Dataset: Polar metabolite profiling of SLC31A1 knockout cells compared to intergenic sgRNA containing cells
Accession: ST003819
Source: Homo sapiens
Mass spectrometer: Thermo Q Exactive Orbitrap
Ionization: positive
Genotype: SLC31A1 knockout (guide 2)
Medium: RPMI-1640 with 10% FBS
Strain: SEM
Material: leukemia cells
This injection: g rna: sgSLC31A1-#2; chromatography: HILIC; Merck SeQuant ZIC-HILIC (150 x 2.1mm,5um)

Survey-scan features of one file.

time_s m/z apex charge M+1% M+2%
608 275.087 2.0e5 - - -
608 125.107 1.3e5 - - -
608 303.082 1.3e5 - - -
609 450.018 5.3e5 - - -
609 321.092 4.5e5 - - -
609 261.071 2.4e5 - - -
609 216.985 2.1e5 - - -
609 448.047 2.1e5 - - -
609 277.150 2.0e5 - - -
609 146.045 1.7e5 - - -
609 212.177 1.7e5 - - -
609 227.066 1.6e5 - - -
609 167.081 1.3e5 - - -
609 184.144 1.2e5 - - -
609 236.072 1.2e5 - - -
610 164.055 6.2e5 - - -
610 348.070 3.7e5 - - -
610 445.977 2.6e5 - - -
610 308.097 1.8e5 - - -
610 287.159 1.8e5 - - -
610 134.081 1.3e5 - - -
611 489.114 1.2e6 1 17 -
611 293.097 7.8e5 - - -
611 322.057 2.1e5 - - -
611 198.112 1.5e5 - - -
611 310.113 1.5e5 - - -
612 136.062 5.6e5 - - -
612 232.081 3.4e5 - - -
612 506.014 1.9e5 - - -
612 125.038 1.4e5 - - -
612 289.103 1.1e5 - - -
613 250.051 8.2e5 - - -
613 125.071 7.6e5 - - -
613 247.093 5.7e5 - - -
613 86.096 3.1e5 - - -
613 271.103 2.6e5 - - -
613 301.053 2.2e5 - - -
613 273.119 1.2e5 - - -
613 277.054 1.1e5 - - -
614 321.053 1.1e6 - - -
614 154.044 4.9e5 - - -
614 275.135 2.9e5 - - -
614 210.035 1.9e5 - - -
614 142.050 1.3e5 - - -
614 146.165 1.3e5 - - -
614 143.082 1.3e5 - - -
614 148.054 1.3e5 - - -
616 200.055 2.9e5 - - -
616 415.009 2.7e5 - - -
616 235.080 2.3e5 - - -
616 244.048 2.1e5 - - -
616 252.048 1.7e5 - - -
617 156.077 8.7e5 - - -
617 188.052 4.5e5 - - -
617 757.087 2.4e5 - - -
617 652.051 1.9e5 - - -
617 259.092 1.5e5 - - -
617 405.009 1.4e5 - - -
617 274.092 1.2e5 - - -
617 199.181 1.2e5 - - -
617 166.085 1.2e5 - - -
618 204.087 7.3e5 - - -
618 263.087 6.8e5 - - -
618 296.064 6.7e5 - - -
618 630.070 4.4e5 - - -
618 270.044 3.8e5 - - -
618 98.984 3.7e5 - - -
618 86.096 2.5e5 - - -
618 139.050 1.9e5 - - -
618 72.044 1.7e5 - - -
618 189.123 1.2e5 - - -
618 615.153 1.2e5 - - -
619 138.055 4.9e5 - - -
619 205.082 4.0e5 - - -
619 212.086 3.8e5 - - -
619 167.068 2.9e5 - - -
619 230.140 1.7e5 - - -
619 320.108 1.3e5 - - -
619 348.022 1.3e5 - - -
619 126.055 1.1e5 - - -
620 190.107 8.9e5 - - -
620 195.088 1.4e5 - - -
620 117.066 1.2e5 - - -
621 185.056 8.3e5 - - -
621 146.980 6.8e5 - - -
621 166.077 4.4e5 1 20 -
621 166.127 2.3e5 - - -
621 294.081 2.0e5 - - -
621 324.058 1.7e5 - - -
621 225.123 1.3e5 - - -
623 245.077 6.1e5 - - -
623 155.107 3.7e5 - - -
623 241.154 3.0e5 - - -
623 111.055 2.1e5 - - -
623 167.045 1.9e5 - - -
623 166.013 1.8e5 - - -
623 416.001 1.4e5 - - -
624 244.081 5.9e5 1 16 -
624 166.065 3.8e5 - - -
624 215.066 2.7e5 - - -
